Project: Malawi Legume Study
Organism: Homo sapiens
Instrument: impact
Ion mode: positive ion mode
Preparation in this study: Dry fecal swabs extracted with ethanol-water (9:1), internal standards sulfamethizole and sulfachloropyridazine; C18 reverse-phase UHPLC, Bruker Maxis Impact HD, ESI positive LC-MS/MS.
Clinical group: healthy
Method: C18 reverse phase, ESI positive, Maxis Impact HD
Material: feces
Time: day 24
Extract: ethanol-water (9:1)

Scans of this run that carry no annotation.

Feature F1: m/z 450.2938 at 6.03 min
83.0841 | 8
113.1429 | 6
173.0168 | 7
239.2410 | 11
261.1342 | 6
282.2798 | 11
312.2552 | 6
313.2725 | 100
436.2748 | 7
450.2911 | 11

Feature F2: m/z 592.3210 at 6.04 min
124.0748 | 10
180.1029 | 45
273.1588 | 6
301.0526 | 10
301.1559 | 100
302.1606 | 22
303.1712 | 27
343.1663 | 10
466.2356 | 12
592.3285 | 6

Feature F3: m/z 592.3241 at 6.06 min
180.1039 | 36
181.1062 | 10
299.1432 | 7
301.1560 | 100
302.1572 | 14
303.1765 | 25
304.1765 | 7
343.1668 | 16
406.2150 | 9
466.2365 | 12

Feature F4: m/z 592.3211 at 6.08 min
180.1019 | 26
273.1608 | 14
299.1378 | 12
301.1567 | 100
302.1567 | 42
303.1674 | 35
343.1682 | 16
466.2414 | 12
589.2897 | 6
592.3140 | 15

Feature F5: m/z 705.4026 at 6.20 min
184.0736 | 100
337.1057 | 7
543.3540 | 12
563.5016 | 11
577.3185 | 8
609.3355 | 8
644.0098 | 15
660.9781 | 8
703.5760 | 20
705.4087 | 63

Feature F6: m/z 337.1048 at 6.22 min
167.0550 | 9
209.9311 | 8
228.9179 | 10
249.9521 | 8
254.0744 | 9
261.0692 | 10
269.1241 | 7
278.2266 | 7
286.1644 | 11
337.1025 | 100

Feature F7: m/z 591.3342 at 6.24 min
115.9373 | 9
180.1008 | 48
299.1387 | 30
300.1355 | 9
301.1571 | 100
303.1703 | 35
343.1671 | 36
348.0670 | 11
363.2440 | 9
411.3435 | 9

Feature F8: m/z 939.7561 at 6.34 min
321.2102 | 9
339.2220 | 46
340.2258 | 7
345.2392 | 7
357.2330 | 49
358.2343 | 10
375.2436 | 19
639.4891 | 100
640.4919 | 36
641.4904 | 12

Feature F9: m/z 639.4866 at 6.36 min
321.2072 | 9
337.1144 | 6
339.1540 | 6
339.2228 | 86
340.2254 | 12
357.2325 | 51
358.2357 | 19
375.2408 | 36
376.2434 | 12
639.4888 | 100

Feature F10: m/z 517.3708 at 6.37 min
104.1027 | 6
184.0476 | 6
184.0744 | 30
229.0876 | 4
261.1017 | 4
270.0019 | 4
297.1066 | 4
339.2141 | 5
476.2548 | 4
517.3740 | 100

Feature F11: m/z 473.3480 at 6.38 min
85.0287 | 6
97.0252 | 6
120.0976 | 6
301.1168 | 7
335.1036 | 6
340.9168 | 6
361.2610 | 8
462.3062 | 8
471.2979 | 7
473.3437 | 100

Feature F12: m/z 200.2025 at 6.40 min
84.0817 | 5
135.9967 | 5
156.9582 | 5
165.1197 | 6
176.9901 | 15
180.0206 | 6
184.0403 | 7
196.0047 | 8
197.0052 | 6
200.2029 | 100

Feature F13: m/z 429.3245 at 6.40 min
85.0269 | 69
132.0811 | 79
238.1258 | 90
295.6954 | 74
318.1953 | 77
326.1071 | 77
355.2195 | 100
376.2416 | 82
404.2440 | 79
427.3717 | 92

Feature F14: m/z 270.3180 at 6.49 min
127.1099 | 8
136.9759 | 10
137.1338 | 10
147.1197 | 10
149.0088 | 10
158.0592 | 9
207.1721 | 9
217.8657 | 12
259.1342 | 11
270.3182 | 100

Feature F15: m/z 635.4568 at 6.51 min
266.8125 | 11
321.2405 | 40
337.1013 | 28
337.2140 | 11
344.7316 | 11
355.2147 | 50
373.2242 | 56
374.2351 | 11
633.3806 | 11
635.4540 | 100

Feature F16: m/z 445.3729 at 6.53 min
119.0881 | 8
137.0424 | 8
162.0530 | 8
165.0922 | 63
170.9621 | 9
328.8805 | 11
404.2067 | 8
443.2455 | 13
443.2896 | 10
443.3395 | 100

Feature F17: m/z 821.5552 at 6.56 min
324.1868 | 10
413.2903 | 17
431.2828 | 17
443.2746 | 10
646.8560 | 10
660.9222 | 9
766.6922 | 10
772.9092 | 12
795.0277 | 9
821.5562 | 100

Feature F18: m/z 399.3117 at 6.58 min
200.1959 | 10
256.0052 | 7
287.1248 | 7
325.9876 | 8
366.1438 | 7
370.2319 | 8
371.4099 | 9
377.9964 | 7
380.3103 | 8
399.3066 | 100

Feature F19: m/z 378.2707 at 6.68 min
131.0875 | 45
135.0798 | 46
149.1075 | 100
159.1198 | 35
232.0611 | 36
268.9211 | 36
302.9756 | 38
349.6847 | 38
359.3365 | 42
378.2744 | 74

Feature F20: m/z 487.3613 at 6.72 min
136.9383 | 4
166.0812 | 3
264.9291 | 3
294.0976 | 3
375.1844 | 3
393.2253 | 3
443.2525 | 3
456.7598 | 3
484.3344 | 4
487.3621 | 100

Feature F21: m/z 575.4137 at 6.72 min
120.9810 | 5
181.0201 | 6
313.2776 | 9
328.1080 | 6
343.1465 | 5
347.2951 | 5
414.7033 | 5
530.5793 | 8
531.0333 | 6
575.4110 | 100

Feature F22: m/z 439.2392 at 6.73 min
148.0692 | 11
149.0966 | 14
239.1439 | 11
266.2898 | 17
319.1885 | 11
337.2051 | 100
338.2087 | 17
355.2173 | 15
356.2181 | 16
393.2369 | 33

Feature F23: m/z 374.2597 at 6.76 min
109.0990 | 8
131.0028 | 14
149.0139 | 10
195.1251 | 9
243.1469 | 10
245.2394 | 9
263.2407 | 19
264.2418 | 12
337.2070 | 35
374.2588 | 100

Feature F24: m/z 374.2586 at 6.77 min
105.0715 | 36
149.0491 | 33
151.1508 | 45
177.0857 | 37
185.0789 | 40
197.1225 | 40
337.2096 | 92
349.0139 | 35
355.3250 | 36
374.2569 | 100

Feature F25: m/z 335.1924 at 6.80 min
126.9668 | 62
187.0840 | 100
207.1359 | 62
258.0600 | 65
284.0694 | 84
284.1013 | 65
313.2160 | 65
333.1540 | 57
333.2079 | 76
333.3217 | 81

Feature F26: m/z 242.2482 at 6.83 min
85.1005 | 100
130.9964 | 67
191.0534 | 67
227.1174 | 96

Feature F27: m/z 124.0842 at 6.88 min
90.9481 | 8
102.9691 | 7
115.9716 | 12
124.0868 | 100

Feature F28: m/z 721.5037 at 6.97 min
147.0888 | 28
184.0745 | 100
313.2853 | 25
416.8521 | 26
421.2267 | 24
488.2975 | 35
556.6936 | 33
583.5781 | 30
700.9245 | 34
704.4996 | 26

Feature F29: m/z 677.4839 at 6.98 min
184.0744 | 21
292.2078 | 9
320.9348 | 8
367.2702 | 8
426.4145 | 10
536.5216 | 11
537.5111 | 9
538.5062 | 11
638.3389 | 9
677.4800 | 100

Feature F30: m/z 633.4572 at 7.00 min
130.0336 | 8
231.1282 | 10
264.2640 | 9
362.9305 | 7
430.9044 | 8
469.2750 | 8
573.1971 | 7
589.2037 | 8
630.5267 | 7
633.4550 | 100

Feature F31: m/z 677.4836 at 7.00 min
175.1552 | 10
435.3170 | 11
481.2677 | 14
538.5315 | 14
539.5048 | 11
539.5336 | 11
614.2457 | 11
675.3864 | 9
675.5367 | 14
677.4858 | 100

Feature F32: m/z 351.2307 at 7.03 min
95.0907 | 11
140.0687 | 10
149.0178 | 14
184.0756 | 33
287.2037 | 10
308.0978 | 10
331.2224 | 15
349.2389 | 13
349.4310 | 11
351.2290 | 100

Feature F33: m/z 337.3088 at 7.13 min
135.0037 | 19
152.9805 | 26
268.1322 | 19
292.2697 | 35
297.1163 | 19
311.0912 | 22
335.1851 | 23
335.2725 | 27
335.3414 | 32
337.3082 | 100

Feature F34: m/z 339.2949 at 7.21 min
130.9992 | 15
165.1660 | 7
217.0336 | 8
218.1355 | 9
258.0500 | 7
277.2112 | 8
308.6646 | 15
324.6591 | 9
337.1072 | 100
337.2029 | 12

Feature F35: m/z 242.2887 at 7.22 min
113.1344 | 6
153.1282 | 7
173.1060 | 7
242.2855 | 100

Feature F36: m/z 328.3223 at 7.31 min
95.0842 | 5
169.1929 | 2
174.9711 | 2
213.1937 | 2
267.2647 | 3
310.3141 | 6
311.2966 | 12
312.3045 | 5
315.1147 | 2
328.3246 | 100

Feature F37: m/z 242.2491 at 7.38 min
85.1001 | 14
86.1052 | 6
107.9722 | 5
164.9843 | 5
205.1957 | 4
223.1485 | 4
242.2506 | 100

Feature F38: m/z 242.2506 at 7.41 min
107.0827 | 5
224.2103 | 5
242.2475 | 100

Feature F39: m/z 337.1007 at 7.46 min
155.0415 | 15
164.1518 | 23
290.8775 | 20
311.1925 | 18
313.2013 | 37
321.2210 | 21
327.9063 | 24
331.2136 | 100
332.2167 | 20
333.2157 | 35

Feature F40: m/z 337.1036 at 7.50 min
173.9252 | 4
180.0838 | 6
235.0777 | 4
278.2261 | 6
312.2342 | 5
331.2117 | 15
335.3403 | 5
337.1047 | 100

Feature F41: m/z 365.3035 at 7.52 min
90.9701 | 5
185.0046 | 6
206.0212 | 5
279.0850 | 5
319.2000 | 7
326.2485 | 5
341.2481 | 5
341.7789 | 7
363.2878 | 31
365.3009 | 100

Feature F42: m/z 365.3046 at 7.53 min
86.0969 | 4
133.1007 | 5
140.9779 | 3
149.1073 | 3
158.9622 | 3
203.0508 | 4
347.3062 | 4
363.1477 | 4
363.2982 | 20
365.3027 | 100

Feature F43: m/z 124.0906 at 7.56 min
81.0676 | 5
83.0583 | 6
124.0873 | 100

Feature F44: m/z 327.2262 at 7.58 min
97.0671 | 11
119.9389 | 11
139.1117 | 9
143.0736 | 12
154.1284 | 10
191.0225 | 9
265.2512 | 12
284.2958 | 9
308.3146 | 12
327.2269 | 100

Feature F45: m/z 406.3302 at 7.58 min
166.0884 | 7
223.0450 | 7
241.0280 | 7
336.9746 | 6
339.2237 | 11
360.3289 | 27
361.1568 | 6
363.1833 | 9
404.2874 | 7
406.3252 | 100

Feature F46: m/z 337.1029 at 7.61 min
105.0291 | 4
111.1217 | 6
142.1222 | 4
173.0020 | 6
175.0204 | 4
189.0074 | 5
241.0425 | 4
294.2720 | 5
335.3105 | 4
337.1063 | 100

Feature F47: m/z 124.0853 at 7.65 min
83.0595 | 3
116.9704 | 3
119.9570 | 4
124.0876 | 100

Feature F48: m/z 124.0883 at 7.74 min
83.0611 | 5
124.0869 | 100

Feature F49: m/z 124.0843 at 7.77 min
107.0586 | 5
115.9698 | 4
124.0863 | 100

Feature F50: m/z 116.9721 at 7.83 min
92.9485 | 100
94.9499 | 19
104.9382 | 23
110.9578 | 24
116.9729 | 88

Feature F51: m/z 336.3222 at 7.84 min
111.1163 | 43
121.0629 | 41
135.0043 | 52
227.2079 | 41
252.2286 | 39
264.1315 | 38
276.8732 | 38
298.3105 | 41
300.7518 | 52
336.3235 | 100

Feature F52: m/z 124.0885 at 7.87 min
83.0625 | 4
124.0874 | 100

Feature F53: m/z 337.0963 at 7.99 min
142.9330 | 51
184.8880 | 64
197.0733 | 100
218.8687 | 54
252.8749 | 41
264.2632 | 51
279.1188 | 41
317.2935 | 51
318.1631 | 54
318.2836 | 41

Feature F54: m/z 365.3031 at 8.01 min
90.9741 | 6
158.9610 | 10
165.1694 | 6
168.0383 | 9
265.1088 | 10
281.2885 | 11
305.9411 | 6
353.7524 | 9
363.1964 | 12
365.3025 | 100

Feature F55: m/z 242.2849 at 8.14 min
99.1025 | 8
134.0701 | 11
184.8908 | 6
226.1355 | 6
242.2875 | 100

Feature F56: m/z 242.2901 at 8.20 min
85.1009 | 100
114.0648 | 83
189.1246 | 74
223.1644 | 74
224.0310 | 91
225.0366 | 83
237.2092 | 100
237.8685 | 74

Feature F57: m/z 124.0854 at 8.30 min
115.9648 | 2
116.9730 | 4
124.0863 | 100

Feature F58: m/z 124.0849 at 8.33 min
83.0603 | 1
103.9686 | 2
115.9471 | 1
124.0863 | 100

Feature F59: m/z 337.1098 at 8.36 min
111.0667 | 54
142.1186 | 59
163.1468 | 56
198.1864 | 100
212.8618 | 72
218.8628 | 54
317.2913 | 59
321.3085 | 64
335.1452 | 59
335.1989 | 59

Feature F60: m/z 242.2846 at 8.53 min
106.9489 | 3
107.9615 | 4
184.8908 | 4
242.2868 | 100

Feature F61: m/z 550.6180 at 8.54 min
136.0534 | 41
175.9562 | 41
195.1011 | 42
216.9208 | 57
281.2907 | 47
282.2709 | 63
298.3442 | 100
384.7220 | 38
410.2697 | 59
531.3036 | 38

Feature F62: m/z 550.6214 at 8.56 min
119.9568 | 3
184.8884 | 7
282.3245 | 3
283.2791 | 3
298.3458 | 5
299.3049 | 3
352.7960 | 3
463.2182 | 3
548.4879 | 3
550.6292 | 100

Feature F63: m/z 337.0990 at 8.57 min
111.1187 | 100
203.0093 | 64
204.8960 | 68
225.0448 | 84
253.8812 | 100
319.2122 | 96

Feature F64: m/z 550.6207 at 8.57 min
146.9096 | 3
267.1655 | 3
298.3499 | 9
299.3104 | 4
311.2971 | 4
480.7168 | 3
521.7071 | 3
532.6949 | 3
536.5314 | 3
550.6286 | 100

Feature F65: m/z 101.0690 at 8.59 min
98.0050 | 10
101.0710 | 100

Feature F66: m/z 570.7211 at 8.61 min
200.9431 | 10
264.2669 | 10
284.8215 | 12
300.2919 | 15
301.3038 | 11
363.2134 | 10
404.9180 | 12
567.4592 | 14
568.5754 | 32
570.7220 | 100

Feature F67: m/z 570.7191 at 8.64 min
200.9551 | 9
226.9482 | 7
301.3022 | 7
302.2038 | 8
312.3237 | 9
482.7753 | 8
555.4807 | 7
567.8570 | 11
568.5665 | 23
570.7197 | 100

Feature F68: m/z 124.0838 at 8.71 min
82.0373 | 1
83.0587 | 4
93.9542 | 2
115.9632 | 1
119.9611 | 1
124.0868 | 100

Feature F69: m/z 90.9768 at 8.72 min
79.5996 | 98
89.0029 | 100

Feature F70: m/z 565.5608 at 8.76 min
90.9758 | 29
158.9657 | 18
226.9502 | 40
228.8218 | 20
282.2798 | 100
299.3032 | 26
309.3262 | 23
310.3117 | 67
311.2998 | 18
563.3370 | 18

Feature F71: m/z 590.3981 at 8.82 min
226.9504 | 5
235.1675 | 3
352.8046 | 5
371.2375 | 4
382.7424 | 5
445.2782 | 6
587.5505 | 81
588.4054 | 5
588.5538 | 52
590.4009 | 100

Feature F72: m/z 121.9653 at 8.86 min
121.9650 | 100
122.0672 | 9
122.0954 | 18

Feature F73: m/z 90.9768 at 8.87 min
79.0005 | 83
88.0019 | 100

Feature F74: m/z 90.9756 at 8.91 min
88.0030 | 100
88.0380 | 38

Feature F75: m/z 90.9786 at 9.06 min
90.9743 | 100

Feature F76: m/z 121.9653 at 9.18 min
121.0691 | 8
121.9661 | 100

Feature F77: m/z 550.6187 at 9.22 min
158.9696 | 18
216.9263 | 29
245.9356 | 18
284.9422 | 15
298.3470 | 100
299.3536 | 18
320.2238 | 15
326.9025 | 17
352.7915 | 14
480.9170 | 18

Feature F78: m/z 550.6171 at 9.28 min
90.9743 | 44
95.0847 | 24
143.1104 | 18
158.9575 | 33
184.8937 | 19
216.9236 | 18
298.3438 | 100
299.3524 | 33
333.1793 | 19
536.5008 | 41

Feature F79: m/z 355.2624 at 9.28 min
80.9461 | 100
133.1002 | 68
167.1064 | 80
185.1384 | 73
221.1757 | 64
226.7868 | 68
272.9691 | 68
284.8249 | 61
334.1510 | 59
353.1954 | 77

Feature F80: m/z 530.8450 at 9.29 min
80.9484 | 7
90.9748 | 7
105.0024 | 7
158.9638 | 41
190.8997 | 10
202.0214 | 11
226.9516 | 100
227.9516 | 9
349.1734 | 7
350.9710 | 7

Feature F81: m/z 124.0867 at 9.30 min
83.0606 | 1
124.0864 | 100

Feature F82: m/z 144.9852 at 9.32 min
104.0437 | 3
121.9660 | 100
123.9658 | 7
131.9613 | 12
144.9814 | 27

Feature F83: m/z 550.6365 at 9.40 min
147.0157 | 4
226.9581 | 5
243.9489 | 3
252.2700 | 7
264.2692 | 21
298.3476 | 15
299.3500 | 4
536.5030 | 6
547.2786 | 4
550.6283 | 100

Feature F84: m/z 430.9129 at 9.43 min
90.9764 | 34
155.1811 | 8
158.9635 | 7
226.9530 | 100
264.8973 | 6
265.9664 | 9
428.2707 | 7
429.2743 | 7
429.3371 | 15
429.3698 | 9

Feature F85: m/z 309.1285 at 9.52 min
107.9661 | 9
140.0333 | 7
228.0010 | 8
237.1030 | 5
248.9620 | 7
266.0997 | 7
307.1559 | 10
307.2164 | 9
309.1311 | 100

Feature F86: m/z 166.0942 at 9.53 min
80.9331 | 6
83.0484 | 6
83.0600 | 5
120.0827 | 5
124.0856 | 100
125.0784 | 9
126.0149 | 6
148.0898 | 9
149.0781 | 11
166.0977 | 82

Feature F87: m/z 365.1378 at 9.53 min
90.9765 | 64
158.9634 | 84
162.9063 | 9
226.9494 | 33
295.1459 | 8
301.9855 | 9
321.1392 | 10
322.9625 | 11
363.1583 | 11
365.1411 | 100

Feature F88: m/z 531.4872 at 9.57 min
90.9758 | 13
158.9684 | 11
226.9512 | 62
279.1911 | 3
340.3151 | 4
362.9309 | 3
415.2198 | 4
417.2574 | 5
528.2002 | 3
531.4861 | 100

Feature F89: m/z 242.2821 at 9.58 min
85.0929 | 4
143.9742 | 7
183.0653 | 5
184.8865 | 10
185.0270 | 6
242.2844 | 100

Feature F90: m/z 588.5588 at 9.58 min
184.8900 | 35
216.9270 | 39
246.0580 | 31
272.9772 | 28
320.8593 | 49
364.9861 | 32
420.8904 | 45
585.4832 | 38
586.4349 | 34
588.5584 | 100

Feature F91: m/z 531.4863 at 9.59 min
90.9760 | 3
158.9632 | 11
226.8788 | 2
226.9518 | 37
294.9383 | 2
314.8755 | 2
363.2914 | 3
529.3782 | 2
529.4131 | 3
531.4863 | 100

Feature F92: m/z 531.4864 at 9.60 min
158.9662 | 8
190.9054 | 3
226.9525 | 39
260.9417 | 2
300.8341 | 2
323.9798 | 3
362.9259 | 4
465.0035 | 2
529.4013 | 3
531.4870 | 100

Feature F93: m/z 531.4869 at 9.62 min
90.9747 | 26
158.9640 | 13
226.9515 | 32
227.9498 | 4
296.9782 | 4
303.8239 | 4
362.9188 | 4
373.2500 | 4
454.0240 | 4
531.4837 | 100

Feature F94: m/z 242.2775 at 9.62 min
85.1011 | 100
90.9775 | 37
107.9654 | 75
174.9973 | 32
175.0357 | 95
210.8871 | 47
213.9828 | 42

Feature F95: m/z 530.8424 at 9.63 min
80.9458 | 11
90.9751 | 37
115.0775 | 9
158.9649 | 59
190.8771 | 8
226.9519 | 100
297.0845 | 8
331.9473 | 10
362.9272 | 10
509.5245 | 12

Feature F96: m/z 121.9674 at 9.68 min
120.9908 | 5
121.9655 | 100
122.1014 | 7

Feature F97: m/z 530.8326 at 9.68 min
90.9761 | 16
150.9751 | 6
158.9654 | 23
202.9082 | 4
209.9113 | 4
226.9516 | 100
294.9415 | 4
304.9826 | 4
363.9388 | 4
393.2025 | 4

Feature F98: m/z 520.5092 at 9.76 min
216.9248 | 11
226.9527 | 10
247.2432 | 6
252.2716 | 22
264.2675 | 97
265.2751 | 19
282.2809 | 18
502.5013 | 11
518.3966 | 8
520.5139 | 100

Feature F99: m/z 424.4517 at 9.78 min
90.9759 | 37
218.9049 | 9
226.9536 | 11
254.0770 | 9
258.8896 | 12
277.1057 | 10
357.1441 | 9
409.3884 | 9
422.2352 | 15
424.4469 | 100

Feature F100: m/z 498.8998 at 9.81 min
90.9757 | 30
92.9850 | 11
101.0691 | 10
158.9659 | 34
193.9849 | 9
226.9489 | 100
227.9456 | 16
362.9364 | 17
445.2552 | 8
496.3197 | 10

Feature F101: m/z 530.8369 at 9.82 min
90.9762 | 23
158.9630 | 38
193.0885 | 6
226.9521 | 100
227.9493 | 6
231.0622 | 6
283.2675 | 5
326.9403 | 6
328.9997 | 5
499.4986 | 5

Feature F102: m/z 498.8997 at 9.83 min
90.9765 | 15
158.9610 | 52
184.8898 | 9
217.0970 | 10
226.9517 | 100
227.9544 | 9
252.8774 | 13
362.9273 | 27
453.2585 | 13
496.5696 | 10

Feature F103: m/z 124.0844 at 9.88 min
83.0578 | 2
84.0808 | 1
115.9636 | 1
124.0863 | 100

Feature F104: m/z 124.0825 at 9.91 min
83.0582 | 1
124.0863 | 100

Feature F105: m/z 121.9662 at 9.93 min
107.0594 | 3
121.9649 | 100

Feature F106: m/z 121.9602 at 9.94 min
121.0519 | 5
121.9657 | 100
122.0302 | 12
122.0649 | 21
122.0907 | 21

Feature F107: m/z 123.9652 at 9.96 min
107.0603 | 11
107.0885 | 15
120.0378 | 13
123.9637 | 100

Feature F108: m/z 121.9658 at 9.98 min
106.0639 | 5
121.9663 | 100

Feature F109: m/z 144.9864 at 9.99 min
121.9659 | 100
123.9653 | 4
131.9622 | 12

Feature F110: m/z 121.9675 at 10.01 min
121.0744 | 16
121.9646 | 100
122.0710 | 6
122.0957 | 28

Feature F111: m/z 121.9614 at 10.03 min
103.9553 | 100

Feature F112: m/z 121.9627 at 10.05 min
108.0752 | 7
121.9659 | 100

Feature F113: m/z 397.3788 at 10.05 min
90.9751 | 100
147.1159 | 22
158.9576 | 28
193.0891 | 20
226.9535 | 58
284.7796 | 33
327.9844 | 24
375.8362 | 23
395.2218 | 41
397.3848 | 34

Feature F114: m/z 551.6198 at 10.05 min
90.9737 | 27
283.2507 | 22
298.3516 | 100
299.3528 | 34
300.3518 | 22
316.9564 | 15
323.1511 | 21
432.1606 | 17
481.2900 | 17
534.5278 | 25

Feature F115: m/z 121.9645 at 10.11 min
121.9342 | 15
121.9655 | 100
122.0522 | 5
122.0975 | 17

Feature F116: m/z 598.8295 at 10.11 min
90.9778 | 24
154.9732 | 7
158.9619 | 20
226.8121 | 7
226.9520 | 100
294.9388 | 28
331.2206 | 8
362.9302 | 36
367.1784 | 7
430.9152 | 15

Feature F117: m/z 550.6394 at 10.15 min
201.1266 | 17
203.0734 | 17
222.1330 | 16
268.3124 | 17
285.1414 | 16
295.8906 | 22
296.3360 | 34
298.3464 | 100
299.3437 | 23
315.0069 | 19

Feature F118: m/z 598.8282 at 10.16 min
90.9767 | 20
158.9622 | 19
226.9515 | 100
247.9353 | 5
263.9640 | 8
294.9461 | 9
362.9290 | 15
430.9043 | 11
432.1289 | 5
467.2908 | 6
